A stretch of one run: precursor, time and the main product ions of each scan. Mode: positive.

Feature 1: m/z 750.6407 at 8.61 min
369.351 18
726.640 28
739.636 100
750.641 59

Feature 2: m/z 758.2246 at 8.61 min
149.044 1
167.055 1
184.072 12
225.041 1
239.094 3
281.052 2
299.062 13
341.018 2
344.979 1
355.069 4
359.027 6
369.351 4
415.036 5
429.088 9
503.106 11
726.637 4
739.556 2
739.634 12
741.196 1
750.557 3
750.640 19
758.223 100

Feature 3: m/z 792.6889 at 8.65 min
88.113 5
184.071 6
335.220 6
369.358 5
703.564 100
768.582 12
768.683 14
792.679 22

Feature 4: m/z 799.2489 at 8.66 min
59.063 7
184.075 14
335.217 4
391.286 10
392.287 6
603.538 5
703.565 100
768.533 5
768.583 13
768.657 4
768.684 7
792.545 8
792.574 4
792.614 13
792.661 49
799.249 41

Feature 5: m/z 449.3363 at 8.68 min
59.062 53
383.332 100
449.338 24

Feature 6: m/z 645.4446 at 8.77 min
250.254 10
252.269 5
264.268 48
282.281 7
600.608 12
618.617 100
636.630 13
645.443 91

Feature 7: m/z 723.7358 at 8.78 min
161.132 4
333.205 11
369.353 60
370.356 76
688.575 6
701.550 100
723.735 6

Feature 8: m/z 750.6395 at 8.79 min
88.113 2
184.073 2
369.352 18
709.359 4
727.565 27
737.620 35
746.547 4
746.606 10
746.653 2
750.639 100

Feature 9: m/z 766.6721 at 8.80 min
88.113 22
184.073 11
750.642 8
760.602 100
766.672 86

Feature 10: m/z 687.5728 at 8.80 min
161.134 4
215.178 2
219.162 3
287.274 4
301.229 3
319.228 8
319.247 4
369.349 33
669.568 12
687.578 100

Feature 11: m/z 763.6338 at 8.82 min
59.062 7
184.073 8
369.351 43
370.355 2
616.179 3
687.570 4
703.562 4
722.604 12
763.626 100

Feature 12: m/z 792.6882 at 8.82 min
88.112 13
184.073 10
369.350 4
763.629 100
792.684 84

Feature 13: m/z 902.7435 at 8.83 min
184.074 6
293.211 9
310.320 3
575.503 20
577.523 6
603.467 3
603.533 4
605.477 22
629.479 30
631.496 5
763.631 45
792.571 9
792.605 8
792.643 26
792.685 65
844.712 3
867.704 4
885.715 4
902.737 100

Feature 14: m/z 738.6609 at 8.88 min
59.062 19
357.203 12
724.629 8
725.549 100
725.627 34

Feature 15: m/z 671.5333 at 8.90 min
285.183 4
303.193 5
341.305 13
607.565 38
642.601 6
671.538 100

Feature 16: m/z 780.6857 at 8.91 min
102.128 7
184.073 6
575.501 5
597.487 18
607.568 6
671.538 100
721.479 21
745.624 6
780.680 48

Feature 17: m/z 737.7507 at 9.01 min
59.062 2
88.113 26
264.268 8
282.279 2
383.366 3
384.370 4
579.531 3
580.536 16
614.621 3
632.632 34
650.643 11
660.599 2
672.624 2
695.541 2
695.583 2
702.584 3
720.516 2
720.587 3
737.748 100

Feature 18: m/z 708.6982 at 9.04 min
59.063 19
367.333 6
369.348 7
369.370 4
387.359 3
409.342 4
411.349 4
435.352 6
565.560 10
583.558 3
600.471 8
600.503 4
600.591 5
605.315 9
605.481 12
605.550 56
605.611 9
607.391 7
632.637 4
663.454 17
691.585 5
708.697 100

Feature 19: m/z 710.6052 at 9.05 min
59.064 4
293.212 15
311.220 11
368.341 5
369.353 9
383.367 100
387.353 5
605.549 10
650.141 6
663.448 5
693.581 9
708.511 17
708.546 5
708.599 19
708.631 14
708.694 53
710.608 24

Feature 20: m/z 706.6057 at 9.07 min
59.064 11
123.120 6
147.114 5
207.211 11
339.287 28
339.317 14
363.173 7
367.334 55
369.350 78
385.346 28
419.228 6
475.307 8
478.390 18
492.406 15
591.569 85
609.568 13
609.581 29
626.496 6
626.527 6
626.616 45
647.531 8
706.601 100

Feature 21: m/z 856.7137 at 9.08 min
184.073 29
832.241 18
832.587 6
846.695 100
856.713 67

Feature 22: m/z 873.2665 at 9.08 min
184.073 42
786.599 20
832.242 14
846.697 60
856.579 17
856.715 100
873.270 18

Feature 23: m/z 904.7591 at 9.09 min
293.213 5
577.519 12
605.477 13
613.482 6
631.491 24
846.695 5
856.709 5
873.716 13
893.720 100
904.754 57

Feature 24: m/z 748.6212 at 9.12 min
184.074 4
333.204 6
335.221 6
369.352 84
397.385 9
579.534 5
685.545 4
696.598 7
701.548 100
703.570 7
720.590 31
720.673 8
748.626 87

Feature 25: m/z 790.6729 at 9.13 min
88.113 4
184.073 20
766.672 100

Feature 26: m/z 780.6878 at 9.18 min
102.129 6
146.981 5
184.073 12
369.352 4
575.502 10
597.486 41
686.558 13
686.642 100
721.478 43
745.622 16
780.679 47

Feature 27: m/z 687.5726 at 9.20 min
383.330 100
411.346 5
439.374 8
467.409 8
551.505 5
684.617 19
687.570 42

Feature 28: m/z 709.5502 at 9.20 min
369.351 4
383.330 91
439.385 4
467.407 4
684.614 11
687.489 6
687.569 57
687.640 17
709.551 100

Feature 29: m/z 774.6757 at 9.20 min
88.113 7
184.072 14
383.332 25
429.376 6
687.568 34
687.646 7
709.554 100
756.565 4
774.676 32

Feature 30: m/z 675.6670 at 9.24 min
360.352 49
640.627 100
675.667 14

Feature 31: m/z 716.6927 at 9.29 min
59.062 25
343.223 6
642.636 12
703.694 20
711.566 100
711.630 4
716.689 48

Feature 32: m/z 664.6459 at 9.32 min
367.336 2
369.351 21
383.331 25
384.334 38
647.574 3
664.648 100

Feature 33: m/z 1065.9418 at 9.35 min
149.023 14
167.033 5
279.159 8
360.352 5
391.285 100
573.486 17
575.504 9
577.517 17
591.496 4
599.508 17
601.521 15
617.510 4
640.630 75
675.667 24
837.735 6
855.746 63
873.754 6
890.781 46
1048.874 4
1065.945 23

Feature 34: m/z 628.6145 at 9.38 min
313.274 27
341.305 16
593.587 100
611.598 27
628.620 17

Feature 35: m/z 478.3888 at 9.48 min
88.113 100
413.268 10
436.339 4
478.389 27

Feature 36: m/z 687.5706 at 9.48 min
319.226 24
369.352 98
478.389 4
687.565 100

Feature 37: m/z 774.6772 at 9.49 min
88.113 18
184.073 30
369.351 7
687.564 16
758.569 100
774.673 64

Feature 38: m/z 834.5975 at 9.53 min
184.072 13
579.537 2
651.530 2
764.586 7
764.689 32
775.520 3
834.596 100

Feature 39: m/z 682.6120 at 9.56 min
147.118 4
173.131 4
219.052 4
220.978 4
247.239 5
295.229 5
296.230 8
367.225 5
367.335 100
369.352 21
370.355 10
371.358 11
383.334 15
385.349 15
647.585 5
665.476 5
665.580 27

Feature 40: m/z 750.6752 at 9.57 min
88.112 31
317.211 8
369.349 3
411.344 3
439.380 9
467.410 4
495.443 4
551.506 3
685.452 3
685.552 61
712.570 36
712.642 20
750.675 100

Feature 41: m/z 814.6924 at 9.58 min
184.072 31
197.080 13
547.472 6
760.585 16
795.629 17
797.657 6
812.611 100
814.686 90

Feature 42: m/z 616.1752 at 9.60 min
102.127 1
143.015 2
329.216 4
413.285 1
498.142 2
515.414 12
532.343 1
532.379 2
532.437 4
557.163 12
616.177 100

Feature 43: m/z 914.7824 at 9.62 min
577.521 5
578.522 4
593.456 4
601.520 17
603.536 5
615.498 15
617.514 12
879.741 5
895.736 96
897.754 17
914.775 100

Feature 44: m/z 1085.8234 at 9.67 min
219.174 7
603.537 11
604.538 23
799.511 12
886.790 7
890.726 8
921.700 56
921.751 100
921.832 4
922.311 5

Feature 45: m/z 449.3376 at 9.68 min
59.062 100

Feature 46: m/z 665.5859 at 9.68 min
123.118 5
149.131 11
163.114 7
175.151 5
189.162 9
277.215 18
279.232 10
295.223 33
295.237 5
297.242 55
369.350 100
370.366 22
371.364 11
383.328 68
383.346 14
449.329 26
449.357 6
449.378 6
648.538 7
665.582 65

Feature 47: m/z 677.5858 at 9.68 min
277.216 15
295.225 11
369.351 21
383.334 13
383.370 19
579.533 9
616.171 9
617.180 100
618.176 7
642.626 11
648.669 6
665.555 7
665.587 18
665.642 4
677.579 13

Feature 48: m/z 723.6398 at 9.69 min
59.062 15
295.229 5
383.366 16
558.156 5
579.537 5
616.187 10
617.181 94
618.191 5
647.649 5
665.575 9
677.227 7
677.366 5
677.563 5
723.636 100

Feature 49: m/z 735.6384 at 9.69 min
59.062 5
184.073 17
367.224 19
369.349 5
383.370 10
558.161 6
617.179 56
642.653 4
665.588 4
677.230 5
677.537 5
723.514 6
723.573 41
723.634 100
735.642 30

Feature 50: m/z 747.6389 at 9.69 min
184.074 7
367.224 7
617.175 19
723.572 10
723.638 31
735.572 100
735.635 13
747.638 19

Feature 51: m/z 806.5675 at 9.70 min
184.073 32
786.601 100
806.566 47

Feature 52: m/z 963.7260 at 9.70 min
184.073 15
291.232 7
655.497 8
780.550 4
786.598 74
806.566 70
806.695 5
963.730 100

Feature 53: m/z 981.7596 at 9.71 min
291.232 9
655.495 7
656.498 9
786.598 9
806.570 11
963.739 30
964.734 100
981.760 35

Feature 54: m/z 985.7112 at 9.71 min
291.232 2
655.492 3
656.497 4
677.478 2
963.737 3
964.732 43
981.279 4
981.763 7
982.280 16
985.711 100

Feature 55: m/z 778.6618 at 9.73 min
184.073 17
491.340 9
743.623 27
760.584 100
761.634 8

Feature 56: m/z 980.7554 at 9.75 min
291.233 11
601.519 8
603.536 12
605.553 9
655.494 12
840.710 8
885.790 9
920.753 56
920.822 17
921.695 19
921.750 5
963.729 100
980.764 34

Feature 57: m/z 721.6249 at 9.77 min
391.279 6
579.534 100
694.547 15
694.605 4
721.628 16

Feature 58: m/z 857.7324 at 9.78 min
519.441 6
782.570 10
816.705 25
821.664 100
857.737 15

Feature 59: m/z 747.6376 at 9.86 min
59.062 24
184.077 2
367.350 3
369.351 29
369.372 3
439.375 7
467.409 29
495.447 11
523.472 12
551.502 11
579.540 6
663.561 4
689.584 3
706.608 12
734.567 13
734.648 36
740.452 2
740.544 2
740.603 3
740.631 3
740.674 36
747.640 100

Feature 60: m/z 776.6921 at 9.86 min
88.112 24
184.073 4
369.351 6
467.412 14
495.439 4
523.471 5
551.511 3
616.174 7
706.615 3
734.577 6
734.648 17
740.623 3
740.678 25
747.643 75
776.692 100

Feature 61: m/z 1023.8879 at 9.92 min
184.073 18
621.493 3
623.500 7
647.503 21
671.497 5
951.739 4
968.765 56
992.775 33
993.599 3
1005.894 8
1023.884 100

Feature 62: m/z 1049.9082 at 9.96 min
184.072 20
337.271 1
599.501 3
623.502 26
647.504 4
767.648 2
769.662 1
899.706 1
909.729 1
927.743 4
944.772 10
959.719 2
959.779 15
1031.899 3
1049.898 100

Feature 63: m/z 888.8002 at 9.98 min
88.113 14
575.502 4
577.516 11
849.695 51
859.755 9
885.678 11
885.763 96
888.796 100

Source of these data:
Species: Mus musculus
Run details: time: 10 months; treatment: maternal Western high-fat diet, no BPA; material: plasma
Project: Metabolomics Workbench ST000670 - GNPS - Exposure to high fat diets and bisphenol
